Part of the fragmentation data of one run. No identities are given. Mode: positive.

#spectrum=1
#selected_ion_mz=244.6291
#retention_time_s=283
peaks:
mz:224.1135 int:100
mz:206.1032 int:42
mz:233.1212 int:31
mz:170.0633 int:25
mz:215.1097 int:24
mz:197.0974 int:24
mz:176.0643 int:15
mz:81.0494 int:14
mz:177.0733 int:13
mz:107.0691 int:13
mz:183.0737 int:12
mz:190.0809 int:11
mz:191.0891 int:11
mz:79.0347 int:11
mz:169.0571 int:10
mz:203.0921 int:10
mz:97.9495 int:10
mz:93.0507 int:8
mz:95.0671 int:8
mz:105.0532 int:8
mz:145.0868 int:7
mz:242.1255 int:7
mz:225.1136 int:6
mz:184.0807 int:6
mz:185.1205 int:6
mz:119.0692 int:6
mz:173.1171 int:6
mz:157.0573 int:6
$$$$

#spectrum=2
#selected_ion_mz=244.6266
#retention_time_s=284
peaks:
mz:224.1145 int:100
mz:233.1194 int:40
mz:206.1028 int:37
mz:170.0661 int:29
mz:197.0937 int:28
mz:215.1087 int:28
mz:81.0502 int:18
mz:107.0682 int:16
mz:95.0668 int:14
mz:93.0516 int:12
mz:183.0714 int:11
mz:105.0524 int:10
mz:177.0730 int:10
mz:196.0825 int:10
mz:191.0889 int:9
mz:174.0847 int:9
mz:190.0781 int:8
mz:179.0714 int:7
mz:184.0813 int:7
mz:178.0661 int:7
mz:242.1231 int:7
mz:169.0577 int:7
mz:143.0425 int:7
mz:225.1164 int:6
mz:119.0693 int:6
mz:171.0671 int:6
mz:97.9501 int:6
mz:203.0890 int:6
$$$$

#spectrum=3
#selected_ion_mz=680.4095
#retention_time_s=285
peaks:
mz:355.2587 int:100
mz:373.2711 int:49
mz:356.2567 int:36
mz:465.2509 int:25
mz:632.9073 int:13
mz:466.2628 int:9
mz:419.2542 int:9
mz:429.2263 int:7
mz:614.4020 int:7
mz:447.2431 int:7
mz:357.2522 int:6
mz:651.8866 int:6
mz:634.3931 int:6
mz:623.4250 int:6
mz:410.7572 int:6
mz:374.2743 int:6
mz:428.2569 int:5
mz:199.1461 int:5
mz:633.8826 int:5
mz:546.2137 int:4
mz:245.1437 int:4
mz:161.1241 int:4
mz:623.9092 int:4
mz:419.7575 int:4
mz:391.3233 int:4
mz:606.9114 int:4
mz:428.7690 int:4
mz:159.1014 int:4
$$$$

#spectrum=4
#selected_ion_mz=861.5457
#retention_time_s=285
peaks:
mz:453.2560 int:100
mz:454.2583 int:27
mz:431.2722 int:27
mz:861.5392 int:15
mz:355.2528 int:12
mz:466.2529 int:9
mz:373.2647 int:8
mz:857.5331 int:7
mz:432.2739 int:7
mz:859.5366 int:6
mz:651.8790 int:5
mz:467.2646 int:5
mz:471.2697 int:5
mz:589.2366 int:5
mz:858.5319 int:5
mz:455.2548 int:4
mz:170.0283 int:4
mz:319.2510 int:4
mz:415.2957 int:4
mz:469.2357 int:4
mz:736.4237 int:4
mz:458.2292 int:3
mz:542.2144 int:3
mz:87.0837 int:3
mz:813.6167 int:3
mz:597.3737 int:3
mz:285.0796 int:3
mz:429.2578 int:3
$$$$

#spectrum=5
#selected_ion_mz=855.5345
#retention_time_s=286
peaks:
mz:855.5375 int:100
mz:465.2530 int:73
mz:447.2419 int:34
mz:431.2751 int:26
mz:466.2539 int:25
mz:453.2553 int:24
mz:483.2635 int:19
mz:651.3831 int:18
mz:355.2650 int:13
mz:448.2637 int:13
mz:432.2722 int:12
mz:417.2312 int:11
mz:129.0872 int:10
mz:302.0786 int:8
mz:397.7197 int:8
mz:183.1350 int:7
mz:597.8580 int:7
mz:577.7581 int:7
mz:605.2288 int:7
mz:789.7910 int:7
mz:449.1850 int:6
mz:633.3643 int:6
mz:291.1388 int:6
mz:94.0464 int:6
mz:283.1290 int:6
mz:662.3812 int:6
mz:435.2430 int:5
mz:589.2330 int:5
$$$$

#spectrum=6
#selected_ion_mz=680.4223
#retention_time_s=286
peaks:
mz:355.2594 int:100
mz:356.2634 int:35
mz:373.2667 int:34
mz:632.9086 int:23
mz:374.2723 int:19
mz:437.2688 int:16
mz:466.2532 int:15
mz:447.2415 int:12
mz:410.2611 int:10
mz:642.3823 int:9
mz:269.1595 int:8
mz:624.4185 int:8
mz:391.3036 int:8
mz:456.2437 int:8
mz:465.2568 int:8
mz:602.1560 int:8
mz:605.4026 int:7
mz:632.3998 int:6
mz:548.0236 int:6
mz:633.4110 int:6
mz:120.0619 int:6
mz:615.3502 int:6
mz:354.8024 int:6
mz:634.4232 int:6
mz:192.0832 int:6
mz:504.7905 int:6
mz:161.1193 int:5
mz:484.2523 int:5
$$$$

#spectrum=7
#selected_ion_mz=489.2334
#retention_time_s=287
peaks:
mz:447.2376 int:100
mz:465.2466 int:70
mz:453.2542 int:68
mz:431.2739 int:60
mz:411.2189 int:32
mz:433.2362 int:30
mz:429.2308 int:29
mz:80.9288 int:29
mz:456.7444 int:18
mz:456.2632 int:18
mz:82.9257 int:17
mz:443.1590 int:15
mz:448.2437 int:15
mz:483.2599 int:15
mz:337.2442 int:14
mz:84.0650 int:14
mz:422.2039 int:14
mz:434.2336 int:14
mz:430.2333 int:13
mz:414.0816 int:11
mz:241.1528 int:11
mz:189.1487 int:11
mz:419.2086 int:11
mz:412.2200 int:10
mz:302.9981 int:10
mz:454.2592 int:10
mz:131.0646 int:10
mz:391.1911 int:9
$$$$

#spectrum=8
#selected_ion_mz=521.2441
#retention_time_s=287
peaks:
mz:453.2578 int:100
mz:465.2578 int:37
mz:454.2577 int:30
mz:447.2397 int:26
mz:483.2586 int:20
mz:456.2563 int:19
mz:457.2363 int:16
mz:340.6750 int:14
mz:226.1075 int:13
mz:466.2050 int:13
mz:431.2711 int:13
mz:430.2269 int:12
mz:355.2619 int:11
mz:518.3966 int:11
mz:261.1908 int:10
mz:394.9586 int:9
mz:413.2288 int:9
mz:455.2260 int:9
mz:283.1278 int:9
mz:409.1782 int:9
mz:429.2334 int:9
mz:438.2330 int:8
mz:286.1133 int:8
mz:419.2564 int:8
mz:464.5443 int:8
mz:489.2233 int:8
mz:469.1056 int:8
mz:380.1100 int:8
$$$$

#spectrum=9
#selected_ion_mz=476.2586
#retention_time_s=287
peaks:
mz:355.2577 int:100
mz:465.2519 int:63
mz:447.2385 int:51
mz:432.2804 int:32
mz:356.2613 int:23
mz:448.2455 int:21
mz:431.2756 int:13
mz:433.2773 int:13
mz:466.2471 int:10
mz:429.2302 int:10
mz:249.9790 int:7
mz:366.2054 int:7
mz:116.0753 int:7
mz:247.1654 int:7
mz:276.1365 int:7
mz:405.1386 int:7
mz:373.2751 int:6
mz:449.2791 int:6
mz:380.0444 int:6
mz:428.6942 int:6
mz:454.5290 int:6
mz:313.2090 int:6
mz:436.2573 int:6
mz:453.2453 int:6
mz:161.1172 int:6
mz:383.9979 int:6
mz:368.6667 int:5
mz:225.1622 int:5
$$$$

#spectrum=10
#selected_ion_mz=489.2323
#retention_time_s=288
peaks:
mz:465.2493 int:100
mz:447.2418 int:69
mz:431.2812 int:52
mz:429.2261 int:36
mz:80.9285 int:32
mz:433.2367 int:30
mz:453.2560 int:26
mz:483.2572 int:18
mz:356.2620 int:16
mz:466.2491 int:16
mz:355.2496 int:13
mz:432.2725 int:13
mz:489.2361 int:11
mz:82.9263 int:10
mz:254.1958 int:10
mz:83.0661 int:10
mz:105.0473 int:9
mz:313.1305 int:9
mz:420.2317 int:9
mz:293.2139 int:9
mz:456.2447 int:8
mz:447.7400 int:8
mz:403.6525 int:8
mz:414.0276 int:8
mz:458.2400 int:8
mz:487.2177 int:8
mz:378.2130 int:8
mz:429.0926 int:8
$$$$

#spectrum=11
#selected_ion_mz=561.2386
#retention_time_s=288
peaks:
mz:515.2278 int:100
mz:516.2299 int:41
mz:447.2361 int:27
mz:220.9285 int:22
mz:488.2422 int:16
mz:248.9165 int:15
mz:355.2566 int:15
mz:466.2368 int:15
mz:453.2578 int:15
mz:469.2142 int:14
mz:448.2422 int:14
mz:285.1487 int:14
mz:294.8771 int:14
mz:159.1021 int:13
mz:360.8583 int:13
mz:465.2400 int:13
mz:226.8818 int:12
mz:518.2449 int:12
mz:509.2364 int:12
mz:300.0298 int:11
mz:483.2677 int:11
mz:528.7661 int:11
mz:289.0056 int:11
mz:409.1839 int:11
mz:493.6878 int:11
mz:80.9283 int:10
mz:363.9902 int:10
mz:519.2032 int:10
$$$$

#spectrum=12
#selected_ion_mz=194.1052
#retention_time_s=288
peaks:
mz:135.0284 int:100
mz:107.0315 int:36
mz:108.0363 int:20
mz:194.1086 int:13
mz:149.1008 int:12
mz:137.0394 int:9
mz:177.0851 int:8
mz:80.9897 int:8
mz:98.0429 int:8
mz:107.0695 int:8
mz:104.0357 int:6
mz:134.9087 int:6
mz:137.0827 int:6
mz:152.9342 int:5
mz:136.0276 int:4
$$$$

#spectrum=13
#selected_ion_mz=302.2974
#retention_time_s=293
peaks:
mz:302.2986 int:100
mz:284.2838 int:21
mz:106.0682 int:14
mz:88.0557 int:10
mz:156.8781 int:8
mz:258.2770 int:6
mz:110.9872 int:5
mz:152.9638 int:5
mz:204.8809 int:5
mz:79.0368 int:4
mz:131.0735 int:4
mz:212.0986 int:4
mz:212.9108 int:4
mz:258.2560 int:4
mz:193.1316 int:4
mz:183.0455 int:4
mz:104.9846 int:3
mz:273.0196 int:3
mz:276.9810 int:3
mz:285.2850 int:3
mz:83.0682 int:3
mz:136.9001 int:3
mz:262.8395 int:3
mz:103.0741 int:3
mz:248.8983 int:3
mz:290.9816 int:3
mz:85.0823 int:3
mz:252.9374 int:2
$$$$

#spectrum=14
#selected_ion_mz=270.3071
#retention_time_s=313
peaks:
mz:270.3067 int:100
mz:186.2101 int:27
mz:184.1929 int:3
mz:187.2129 int:2
mz:181.1204 int:2
mz:85.0822 int:2
mz:102.1085 int:2
mz:115.1098 int:2
mz:123.0976 int:1
mz:164.0388 int:1
mz:138.9899 int:1
mz:180.9066 int:1
mz:173.1200 int:1
mz:186.9084 int:1
mz:100.0938 int:1
mz:241.1041 int:1
mz:107.0674 int:1
mz:203.0920 int:1
mz:86.0430 int:1
mz:114.9020 int:1
mz:178.9187 int:1
mz:226.9975 int:1
mz:194.9357 int:1
mz:261.9370 int:1
$$$$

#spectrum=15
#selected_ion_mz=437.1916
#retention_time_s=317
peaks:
mz:437.1900 int:100
mz:168.9216 int:23
mz:276.1582 int:18
mz:278.9060 int:16
mz:303.1161 int:15
mz:85.0823 int:13
mz:159.9832 int:12
mz:106.9906 int:12
mz:232.9635 int:11
mz:311.9259 int:11
mz:142.9237 int:10
mz:181.0130 int:10
mz:156.9422 int:10
mz:341.8984 int:10
mz:291.0084 int:9
mz:111.0521 int:9
mz:116.9839 int:9
mz:244.9487 int:8
mz:375.1452 int:8
mz:279.1241 int:8
mz:156.9791 int:8
mz:302.8401 int:8
mz:348.2447 int:7
mz:364.0187 int:7
mz:160.9062 int:6
mz:387.8939 int:5
mz:166.0466 int:5
$$$$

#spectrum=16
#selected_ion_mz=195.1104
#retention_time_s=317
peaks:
mz:135.0285 int:100
mz:107.0327 int:33
mz:120.0635 int:11
mz:108.0338 int:8
mz:136.0315 int:7
mz:79.0334 int:7
mz:100.0577 int:6
mz:95.0692 int:6
mz:164.0556 int:5
mz:134.9267 int:5
mz:100.9152 int:4
mz:151.9433 int:4
mz:136.0771 int:4
mz:158.0311 int:4
mz:169.1251 int:4
mz:126.9162 int:3
mz:93.0443 int:2
$$$$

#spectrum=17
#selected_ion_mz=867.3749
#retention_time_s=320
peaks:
mz:453.1646 int:100
mz:454.1681 int:31
mz:455.1679 int:16
mz:158.9484 int:5
mz:589.7466 int:5
mz:300.1620 int:3
mz:336.9260 int:3
mz:801.9708 int:3
mz:533.2737 int:3
mz:455.2362 int:3
mz:624.1481 int:3
mz:733.1431 int:3
mz:353.9999 int:3
mz:183.1435 int:3
mz:227.0886 int:3
mz:608.7441 int:3
mz:643.8843 int:3
mz:107.9519 int:3
mz:454.0709 int:3
mz:308.1461 int:3
mz:364.6750 int:3
mz:659.7248 int:3
mz:864.8210 int:3
mz:120.0654 int:2
mz:275.1270 int:2
mz:320.8863 int:2
mz:786.8080 int:2
mz:459.1656 int:2
$$$$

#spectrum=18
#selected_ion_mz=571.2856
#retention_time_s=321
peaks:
mz:437.1915 int:100
mz:438.1902 int:62
mz:352.1327 int:14
mz:196.8690 int:13
mz:210.9776 int:13
mz:334.7856 int:12
mz:439.1975 int:12
mz:340.8297 int:11
mz:154.1275 int:11
mz:367.8757 int:11
mz:90.9575 int:9
mz:354.8195 int:9
mz:214.0624 int:9
mz:441.0523 int:9
mz:515.9863 int:9
mz:226.9270 int:8
mz:391.8253 int:8
mz:140.9450 int:8
mz:322.8687 int:8
mz:181.1199 int:8
mz:128.9350 int:7
mz:456.1839 int:7
mz:434.8718 int:7
mz:251.1067 int:6
mz:569.3196 int:6
mz:158.9491 int:5
mz:373.2343 int:5
$$$$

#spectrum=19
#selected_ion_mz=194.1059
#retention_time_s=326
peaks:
mz:135.0290 int:100
mz:107.0316 int:60
mz:194.1040 int:14
mz:90.8841 int:8
mz:108.0334 int:8
mz:98.0443 int:8
mz:136.0373 int:6
mz:137.0593 int:5
mz:122.0945 int:5
mz:97.9716 int:5
mz:152.1021 int:5
mz:81.0266 int:4
mz:84.0623 int:4
mz:95.0296 int:4
mz:108.8983 int:4
$$$$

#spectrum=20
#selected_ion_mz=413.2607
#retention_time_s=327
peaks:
mz:119.0691 int:100
mz:135.0665 int:26
mz:413.2601 int:14
mz:107.0674 int:13
mz:91.0346 int:9
mz:225.0347 int:8
mz:334.8636 int:8
mz:277.1429 int:7
mz:144.0620 int:7
mz:136.0691 int:7
mz:134.9110 int:6
mz:233.1381 int:6
mz:246.8510 int:6
mz:117.8724 int:6
mz:109.0465 int:6
mz:287.1503 int:6
mz:86.0504 int:5
mz:295.1024 int:5
mz:121.0426 int:5
mz:326.9425 int:5
mz:258.9519 int:5
mz:198.9780 int:4
$$$$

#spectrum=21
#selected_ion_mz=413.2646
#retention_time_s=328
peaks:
mz:119.0696 int:100
mz:413.2610 int:89
mz:135.0660 int:31
mz:171.0907 int:13
mz:411.3081 int:12
mz:394.4091 int:11
mz:127.0703 int:10
mz:293.0343 int:9
mz:104.0430 int:9
mz:120.0733 int:9
mz:286.1349 int:9
mz:288.9131 int:9
mz:292.8795 int:9
mz:107.0657 int:9
mz:222.1470 int:9
mz:103.0406 int:8
mz:220.9769 int:8
mz:292.1113 int:8
mz:350.0118 int:8
mz:236.9117 int:7
mz:370.8956 int:7
mz:262.8882 int:7
mz:185.0792 int:6
mz:140.0548 int:5
mz:312.9305 int:5
$$$$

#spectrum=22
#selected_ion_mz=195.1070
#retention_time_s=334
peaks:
mz:135.0283 int:100
mz:107.0313 int:97
mz:99.0453 int:9
mz:81.0503 int:7
mz:130.9150 int:7
mz:102.9518 int:7
mz:166.8977 int:7
mz:97.9634 int:7
mz:136.0239 int:6
mz:190.9597 int:6
mz:154.0580 int:6
mz:170.1222 int:6
mz:195.1096 int:6
mz:84.9430 int:5
mz:115.9406 int:5
mz:98.0443 int:4
mz:108.0347 int:4
$$$$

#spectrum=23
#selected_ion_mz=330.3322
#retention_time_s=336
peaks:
mz:330.3301 int:100
mz:301.0759 int:12
mz:312.3120 int:11
mz:280.0715 int:10
mz:192.9298 int:9
mz:210.9449 int:8
mz:217.8946 int:8
mz:140.9435 int:7
mz:314.1618 int:7
mz:303.1041 int:6
mz:285.0829 int:5
$$$$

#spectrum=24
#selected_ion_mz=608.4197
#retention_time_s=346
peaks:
mz:357.2737 int:100
mz:358.2747 int:26
mz:449.2555 int:19
mz:431.2439 int:15
mz:467.2655 int:13
mz:403.2637 int:8
mz:468.2666 int:7
mz:450.2629 int:6
mz:359.2790 int:4
mz:432.2443 int:3
mz:321.2495 int:3
mz:261.1743 int:3
mz:339.2629 int:3
mz:394.2624 int:3
mz:421.2735 int:3
mz:403.7680 int:3
mz:412.7682 int:3
mz:221.1441 int:2
mz:201.1509 int:2
mz:195.1286 int:2
mz:163.1341 int:2
mz:421.7729 int:2
mz:413.2333 int:2
mz:247.1587 int:2
mz:243.2051 int:2
mz:599.9146 int:2
mz:394.7569 int:2
mz:469.2805 int:2
$$$$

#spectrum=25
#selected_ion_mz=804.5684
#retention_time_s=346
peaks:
mz:415.2778 int:100
mz:416.2811 int:20
mz:433.2884 int:15
mz:357.2745 int:3
mz:434.2921 int:3
mz:608.4200 int:3
mz:608.9228 int:2
mz:417.2819 int:2
mz:609.4229 int:1
mz:358.2751 int:1
$$$$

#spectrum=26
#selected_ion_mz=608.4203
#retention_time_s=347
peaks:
mz:357.2732 int:100
mz:358.2777 int:39
mz:431.2432 int:23
mz:449.2523 int:23
mz:467.2660 int:17
mz:394.2570 int:6
mz:403.2640 int:6
mz:215.1684 int:5
mz:450.2548 int:5
mz:413.2348 int:4
mz:195.1270 int:4
mz:359.2835 int:4
mz:339.2621 int:3
mz:243.2015 int:3
mz:412.2645 int:3
mz:412.7644 int:3
mz:263.1912 int:3
mz:221.1470 int:3
mz:394.7656 int:2
mz:468.2685 int:2
mz:453.2517 int:2
mz:217.1841 int:2
mz:247.1645 int:2
mz:413.2671 int:2
mz:161.1228 int:2
mz:261.1792 int:2
mz:432.2391 int:2
mz:149.1163 int:2
$$$$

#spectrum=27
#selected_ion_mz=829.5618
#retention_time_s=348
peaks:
mz:437.2605 int:100
mz:437.1872 int:37
mz:438.2646 int:30
mz:438.1946 int:12
mz:415.2775 int:8
mz:829.5541 int:6
mz:455.2657 int:5
mz:357.2761 int:4
mz:439.1932 int:4
mz:416.2849 int:4
mz:439.2685 int:4
mz:437.1338 int:2
mz:339.2627 int:2
mz:609.4052 int:2
mz:337.2463 int:2
mz:776.5447 int:2
mz:330.6765 int:2
mz:758.5103 int:2
mz:433.2863 int:2
mz:825.5499 int:2
mz:437.5077 int:1
mz:627.3988 int:1
mz:449.2630 int:1
mz:757.5175 int:1
mz:417.2755 int:1
mz:826.5464 int:1
mz:620.8885 int:1
mz:759.5316 int:1
$$$$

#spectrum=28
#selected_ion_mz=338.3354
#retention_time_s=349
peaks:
mz:321.2506 int:100
mz:135.1010 int:46
mz:97.0840 int:40
mz:173.1219 int:34
mz:95.0690 int:33
mz:322.2631 int:29
mz:119.0667 int:28
mz:149.1185 int:27
mz:265.1806 int:25
mz:109.0883 int:21
mz:83.0661 int:20
mz:185.1193 int:20
mz:159.1003 int:19
mz:139.0995 int:18
mz:225.1493 int:18
mz:147.1012 int:18
mz:241.1915 int:18
mz:279.2026 int:18
mz:338.3322 int:17
mz:107.0687 int:17
mz:240.1769 int:17
mz:145.0829 int:15
mz:189.1508 int:15
mz:229.1498 int:15
mz:114.0740 int:14
mz:209.1230 int:14
mz:111.0634 int:14
mz:170.1402 int:14
$$$$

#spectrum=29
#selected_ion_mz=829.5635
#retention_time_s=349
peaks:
mz:437.2603 int:100
mz:438.2643 int:30
mz:437.1906 int:18
mz:438.1891 int:9
mz:415.2765 int:9
mz:439.2664 int:6
mz:829.5668 int:5
mz:416.2818 int:4
mz:758.5254 int:2
mz:439.2082 int:2
mz:433.2473 int:2
mz:455.2668 int:2
mz:825.5453 int:2
mz:757.5130 int:2
mz:433.2882 int:2
mz:456.2809 int:2
mz:601.9009 int:1
mz:824.5306 int:1
mz:437.1131 int:1
mz:552.3452 int:1
mz:432.2504 int:1
mz:437.8396 int:1
$$$$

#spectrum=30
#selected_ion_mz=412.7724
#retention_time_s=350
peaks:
mz:357.2738 int:100
mz:358.2762 int:19
mz:149.1190 int:7
mz:275.1910 int:7
mz:261.1753 int:7
mz:203.1685 int:7
mz:339.2598 int:7
mz:189.1520 int:6
mz:395.2220 int:5
mz:107.0684 int:5
mz:147.1021 int:5
mz:195.1252 int:5
mz:201.1557 int:5
mz:133.0838 int:4
mz:135.0985 int:4
mz:119.0696 int:4
mz:301.2119 int:4
mz:109.0848 int:4
mz:322.2532 int:4
mz:209.1384 int:4
mz:249.1696 int:4
mz:121.0839 int:4
mz:247.1606 int:4
mz:160.1076 int:3
mz:411.2101 int:3
mz:181.1071 int:3
mz:120.0789 int:3
mz:163.1354 int:3
$$$$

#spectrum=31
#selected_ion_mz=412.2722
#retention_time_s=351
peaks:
mz:357.2729 int:100
mz:358.2777 int:29
mz:221.1392 int:15
mz:175.1351 int:13
mz:215.1712 int:12
mz:261.1762 int:10
mz:149.1183 int:9
mz:135.0989 int:8
mz:147.1024 int:8
mz:119.0679 int:8
mz:395.2197 int:8
mz:107.0670 int:7
mz:321.2477 int:6
mz:195.1273 int:6
mz:249.1796 int:6
mz:190.1542 int:6
mz:359.2730 int:6
mz:81.0484 int:5
mz:339.2646 int:5
mz:229.1838 int:5
mz:243.2007 int:5
mz:105.0494 int:5
mz:181.1078 int:5
mz:189.1164 int:5
mz:163.1342 int:5
mz:394.2571 int:4
mz:381.4550 int:4
mz:215.1307 int:4
$$$$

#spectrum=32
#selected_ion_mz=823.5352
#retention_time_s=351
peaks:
mz:823.5385 int:100
mz:437.2602 int:29
mz:431.2492 int:18
mz:627.8922 int:14
mz:437.1953 int:12
mz:432.2518 int:11
mz:449.2505 int:11
mz:627.3816 int:11
mz:415.2779 int:8
mz:357.2723 int:7
mz:467.2656 int:6
mz:217.1825 int:5
mz:628.3953 int:5
mz:468.2675 int:4
mz:416.2776 int:4
mz:448.9540 int:4
mz:421.4013 int:4
mz:610.8690 int:4
mz:435.1642 int:4
mz:573.2240 int:4
mz:621.4011 int:3
mz:233.1796 int:3
mz:377.1650 int:3
mz:310.2018 int:3
mz:433.2492 int:3
mz:618.3672 int:3
mz:120.0664 int:3
mz:600.8782 int:3
$$$$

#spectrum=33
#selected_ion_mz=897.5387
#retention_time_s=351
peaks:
mz:851.5446 int:100
mz:852.5561 int:37
mz:438.2595 int:30
mz:437.2591 int:23
mz:853.5383 int:14
mz:628.3908 int:13
mz:624.8619 int:11
mz:847.5272 int:11
mz:533.2650 int:10
mz:679.2133 int:10
mz:368.0849 int:10
mz:848.5483 int:10
mz:512.3008 int:9
mz:682.2815 int:9
mz:415.2709 int:8
mz:667.3262 int:8
mz:621.3463 int:7
mz:281.0854 int:7
mz:439.2572 int:7
mz:505.2647 int:7
mz:520.2344 int:7
mz:158.9535 int:7
mz:501.2678 int:6
mz:502.2682 int:6
mz:862.5108 int:6
mz:502.9485 int:6
mz:855.4866 int:6
mz:506.2373 int:5
$$$$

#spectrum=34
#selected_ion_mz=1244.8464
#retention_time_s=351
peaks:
mz:851.5383 int:100
mz:852.5538 int:45
mz:848.5347 int:16
mz:849.0474 int:14
mz:415.2885 int:14
mz:853.5421 int:13
mz:437.2617 int:12
mz:850.0414 int:7
mz:849.5020 int:7
mz:1053.1786 int:5
mz:1150.8679 int:5
mz:830.5358 int:5
mz:547.2467 int:5
mz:857.2990 int:5
mz:354.1701 int:5
mz:853.4744 int:5
mz:1135.9166 int:5
mz:774.5446 int:4
mz:815.4863 int:4
mz:854.5253 int:4
mz:1052.6598 int:4
mz:858.3682 int:4
mz:958.5173 int:4
mz:827.5456 int:4
mz:829.5739 int:4
mz:846.5330 int:4
mz:357.2732 int:4
mz:837.5244 int:4
$$$$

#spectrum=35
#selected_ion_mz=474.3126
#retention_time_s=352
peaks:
mz:415.2766 int:100
mz:431.2394 int:59
mz:449.2521 int:53
mz:416.2808 int:31
mz:80.9287 int:20
mz:140.0559 int:18
mz:437.2547 int:16
mz:395.2202 int:12
mz:82.9246 int:10
mz:413.2292 int:10
mz:438.2709 int:8
mz:250.1657 int:7
mz:433.2859 int:7
mz:450.2597 int:7
mz:414.2320 int:7
mz:121.0928 int:7
mz:404.7214 int:7
mz:422.2366 int:7
mz:432.2533 int:7
mz:316.1715 int:6
mz:308.8611 int:6
mz:410.1891 int:6
mz:435.2973 int:6
mz:285.0885 int:6
mz:455.1958 int:6
mz:431.1138 int:6
mz:392.2089 int:6
mz:396.2173 int:6
$$$$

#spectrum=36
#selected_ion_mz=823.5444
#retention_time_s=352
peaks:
mz:823.5428 int:100
mz:437.2614 int:23
mz:431.2600 int:19
mz:627.3892 int:16
mz:449.2509 int:11
mz:415.2775 int:10
mz:627.9002 int:10
mz:416.2878 int:10
mz:467.2659 int:8
mz:434.2949 int:6
mz:450.2617 int:6
mz:432.2451 int:6
mz:438.2602 int:6
mz:628.3919 int:5
mz:357.2773 int:4
mz:433.2840 int:4
mz:437.1911 int:4
mz:573.2474 int:3
mz:818.7206 int:3
mz:421.1863 int:3
mz:600.8679 int:3
mz:614.8992 int:3
mz:373.1662 int:3
mz:522.2944 int:3
mz:609.8850 int:3
mz:722.5784 int:3
mz:431.7332 int:3
mz:569.7776 int:3
$$$$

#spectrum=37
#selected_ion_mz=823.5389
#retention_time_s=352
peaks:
mz:437.2574 int:100
mz:823.5408 int:78
mz:449.2533 int:49
mz:431.2437 int:37
mz:432.2527 int:20
mz:467.2632 int:15
mz:450.2569 int:14
mz:437.1987 int:13
mz:451.2520 int:10
mz:468.2629 int:9
mz:416.2831 int:9
mz:609.3771 int:9
mz:438.2568 int:7
mz:415.2839 int:7
mz:413.2228 int:7
mz:480.2614 int:7
mz:627.3795 int:5
mz:433.2850 int:5
mz:627.8774 int:5
mz:417.2954 int:5
mz:90.9590 int:4
mz:355.2695 int:4
mz:712.1151 int:4
mz:434.2810 int:4
mz:202.1573 int:4
mz:628.3936 int:4
mz:436.2418 int:4
mz:560.6802 int:4
$$$$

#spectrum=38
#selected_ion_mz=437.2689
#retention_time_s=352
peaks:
mz:201.1514 int:100
mz:161.1200 int:59
mz:357.2878 int:52
mz:215.1688 int:47
mz:432.2467 int:42
mz:303.1039 int:36
mz:376.2152 int:35
mz:211.1307 int:34
mz:109.0823 int:31
mz:245.1722 int:31
mz:94.0588 int:29
mz:209.1422 int:29
mz:196.0634 int:27
mz:163.1345 int:27
mz:205.1600 int:27
mz:420.2508 int:27
mz:245.0787 int:26
mz:339.0602 int:26
mz:250.1723 int:25
mz:105.0500 int:25
mz:175.1197 int:24
mz:180.0470 int:24
mz:121.0836 int:23
mz:159.1030 int:23
mz:261.1553 int:23
mz:362.3722 int:23
mz:401.2447 int:23
mz:414.2245 int:23
$$$$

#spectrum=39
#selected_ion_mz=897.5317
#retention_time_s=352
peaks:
mz:851.5441 int:100
mz:852.5460 int:70
mz:437.2624 int:61
mz:853.5519 int:29
mz:415.2807 int:27
mz:505.3378 int:15
mz:86.0754 int:15
mz:439.2597 int:14
mz:438.2658 int:13
mz:573.2357 int:13
mz:847.5130 int:13
mz:500.2578 int:12
mz:878.1288 int:12
mz:357.2764 int:11
mz:449.2460 int:11
mz:580.1939 int:11
mz:683.8504 int:11
mz:791.3320 int:11
mz:851.4423 int:11
mz:873.1642 int:11
mz:107.9495 int:10
mz:494.2315 int:10
mz:501.2352 int:9
mz:632.8775 int:9
mz:486.2457 int:9
mz:440.7272 int:9
mz:836.5104 int:9
mz:505.2469 int:8
$$$$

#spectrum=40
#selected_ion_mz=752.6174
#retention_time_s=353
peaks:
mz:415.2757 int:100
mz:416.2781 int:46
mz:360.3167 int:41
mz:361.3212 int:27
mz:433.2910 int:19
mz:437.2590 int:17
mz:648.3859 int:15
mz:480.8579 int:11
mz:655.8185 int:10
mz:645.1401 int:9
mz:244.2044 int:8
mz:499.2292 int:8
mz:245.1829 int:7
mz:434.3055 int:7
mz:155.0763 int:7
mz:286.1493 int:7
mz:579.1833 int:7
mz:413.2150 int:7
mz:284.8966 int:7
mz:607.0157 int:6
mz:316.2149 int:6
mz:417.2741 int:6
mz:342.2640 int:6
mz:316.0851 int:6
mz:423.2400 int:6
mz:339.0638 int:6
mz:666.1927 int:6
mz:678.1134 int:5
$$$$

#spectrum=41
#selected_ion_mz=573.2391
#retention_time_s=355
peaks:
mz:437.2565 int:100
mz:438.2638 int:23
mz:415.2769 int:16
mz:505.2468 int:14
mz:449.2551 int:10
mz:437.1705 int:7
mz:180.8742 int:6
mz:203.0532 int:6
mz:393.1677 int:5
mz:223.1022 int:5
mz:479.2476 int:5
mz:467.2764 int:5
mz:298.8819 int:5
mz:439.2831 int:5
mz:288.9244 int:5
mz:506.2511 int:5
mz:533.2320 int:5
mz:433.2863 int:4
mz:467.0078 int:4
mz:120.0661 int:4
mz:221.1073 int:4
mz:453.2256 int:4
mz:573.2332 int:4
mz:264.1196 int:4
mz:439.2547 int:4
mz:529.2083 int:4
mz:571.0526 int:4
mz:435.2509 int:3
$$$$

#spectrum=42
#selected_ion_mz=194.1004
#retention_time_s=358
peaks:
mz:135.0302 int:100
mz:107.0331 int:73
mz:136.0338 int:13
mz:150.0770 int:7
mz:114.9319 int:7
mz:105.0531 int:7
mz:191.0241 int:7
mz:148.0997 int:6
mz:170.9108 int:5
mz:111.0633 int:5
mz:172.9627 int:5
$$$$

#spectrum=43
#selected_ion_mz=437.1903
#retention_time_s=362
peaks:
mz:437.1867 int:100
mz:260.9137 int:12
mz:82.9256 int:11
mz:160.9642 int:11
mz:186.9375 int:11
mz:418.2660 int:10
mz:407.1624 int:9
mz:242.9261 int:9
mz:398.0118 int:9
mz:98.9650 int:8
mz:166.9266 int:8
mz:389.8003 int:8
mz:162.0316 int:8
mz:374.2527 int:8
mz:370.2485 int:7
mz:377.2635 int:7
mz:80.9279 int:6
mz:216.9143 int:5
$$$$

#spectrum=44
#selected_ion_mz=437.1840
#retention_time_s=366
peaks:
mz:437.1888 int:100
mz:128.9377 int:16
mz:210.1757 int:12
mz:210.8804 int:8
mz:277.1440 int:8
mz:81.0498 int:8
mz:99.9687 int:7
mz:344.2614 int:7
mz:376.8307 int:7
mz:435.2276 int:7
mz:245.8517 int:7
mz:205.9316 int:6
mz:298.9111 int:6
mz:351.0046 int:6
mz:240.0501 int:5
$$$$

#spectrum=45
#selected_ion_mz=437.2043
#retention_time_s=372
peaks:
mz:128.9362 int:100
mz:150.9570 int:81
mz:90.9621 int:72
mz:349.1667 int:69
mz:197.0580 int:65
mz:140.9441 int:59
mz:168.1031 int:55
mz:183.0973 int:51
mz:213.1512 int:51
mz:109.0820 int:47
mz:232.9021 int:45
mz:397.2626 int:45
mz:175.9592 int:42
mz:377.2263 int:41
mz:256.8678 int:38
mz:224.8939 int:36
mz:352.3108 int:36
mz:435.2713 int:36
$$$$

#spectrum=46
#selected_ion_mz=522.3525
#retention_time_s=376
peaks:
mz:184.0602 int:100
mz:262.9108 int:19
mz:158.9552 int:15
mz:305.8923 int:14
mz:136.0576 int:12
mz:185.0591 int:10
mz:225.0969 int:10
mz:270.8778 int:10
mz:418.8033 int:10
mz:104.0880 int:10
mz:522.3568 int:10
mz:128.9351 int:8
mz:236.9197 int:8
mz:306.1258 int:8
mz:252.8677 int:8
mz:86.0744 int:8
mz:223.0852 int:7
mz:275.1080 int:7
mz:341.1057 int:7
mz:174.8561 int:6
mz:226.8893 int:6
mz:200.9409 int:5
$$$$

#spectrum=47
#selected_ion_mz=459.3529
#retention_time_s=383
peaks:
mz:459.3546 int:100
mz:184.8738 int:14
mz:321.8068 int:13
mz:100.0765 int:10
mz:107.9515 int:10
mz:200.9385 int:8
mz:220.8440 int:8
mz:256.2484 int:7
mz:270.9218 int:7
mz:185.8718 int:7
mz:252.8665 int:7
mz:120.9733 int:7
mz:138.9305 int:7
mz:148.9412 int:7
mz:199.9058 int:6
mz:293.1293 int:6
mz:456.2368 int:6
mz:86.0754 int:5
mz:345.1998 int:5
$$$$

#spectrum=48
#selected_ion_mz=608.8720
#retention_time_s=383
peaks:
mz:200.9401 int:100
mz:437.1915 int:18
mz:336.9176 int:18
mz:226.9433 int:17
mz:157.0485 int:12
mz:382.3354 int:9
mz:429.8815 int:9
mz:388.8553 int:9
mz:275.1872 int:9
mz:373.2916 int:9
mz:305.1877 int:8
mz:184.8675 int:8
mz:569.2357 int:8
mz:227.9367 int:7
mz:310.9268 int:7
mz:272.9712 int:7
mz:232.9713 int:6
mz:311.2847 int:6
mz:598.8191 int:6
mz:605.3019 int:5
mz:458.8762 int:5
mz:273.1674 int:5
mz:335.0996 int:5
mz:446.8947 int:5
mz:605.4037 int:5
mz:202.9611 int:4
mz:596.0408 int:4
mz:285.8316 int:4
$$$$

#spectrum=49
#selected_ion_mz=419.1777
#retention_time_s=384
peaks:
mz:419.1753 int:100
mz:158.9497 int:12
mz:355.1513 int:10
mz:321.1374 int:10
mz:146.1065 int:9
mz:146.9677 int:7
mz:90.9591 int:6
mz:417.1671 int:6
mz:120.0662 int:6
mz:132.9699 int:6
mz:157.0094 int:6
mz:267.1436 int:6
$$$$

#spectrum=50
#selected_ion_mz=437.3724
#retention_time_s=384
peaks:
mz:95.0670 int:100
mz:404.3222 int:84
mz:385.2973 int:83
mz:83.0669 int:80
mz:132.9750 int:72
mz:403.3434 int:72
mz:211.1930 int:71
mz:274.1046 int:71
mz:376.3157 int:71
mz:385.3246 int:67
mz:171.1021 int:64
mz:109.0849 int:61
mz:185.8714 int:61
mz:375.3221 int:61
mz:81.0479 int:59
mz:187.8801 int:59
mz:174.9585 int:58
mz:184.8768 int:57
mz:107.0685 int:55
mz:252.8676 int:55
mz:435.2684 int:55
mz:371.1487 int:54
mz:386.2903 int:54
mz:93.0520 int:52
mz:163.0088 int:52
mz:159.0934 int:46
mz:120.0702 int:43
mz:303.1153 int:43
$$$$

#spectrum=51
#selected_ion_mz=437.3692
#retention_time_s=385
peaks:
mz:385.3110 int:100
mz:184.8769 int:86
mz:97.0807 int:61
mz:435.2105 int:61
mz:81.0511 int:57
mz:403.3243 int:57
mz:367.2961 int:56
mz:233.2142 int:54
mz:165.0402 int:48
mz:342.1963 int:48
mz:214.0297 int:45
mz:303.2210 int:45
mz:329.3192 int:45
mz:241.1883 int:43
mz:213.0752 int:42
mz:357.3101 int:42
mz:358.3135 int:39
mz:123.1036 int:38
mz:222.8956 int:38
mz:257.0726 int:38
mz:252.8674 int:33
mz:90.9613 int:32
mz:261.1380 int:32
mz:109.0826 int:30
mz:265.2082 int:30
mz:283.1276 int:30
mz:304.1181 int:27
mz:326.8589 int:27
$$$$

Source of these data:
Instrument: maXis
Study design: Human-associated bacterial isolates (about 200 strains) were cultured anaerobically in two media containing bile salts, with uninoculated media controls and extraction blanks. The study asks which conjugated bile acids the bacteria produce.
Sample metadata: strain: Lactobacillus gasseri EX336960VC13; method: polar C18 reverse phase, positive ESI, maXis Q-ToF; extract: methanol; medium: reinforced clostridial medium with bile salts; time: 72 h anaerobic incubation; run type: medium control
Project: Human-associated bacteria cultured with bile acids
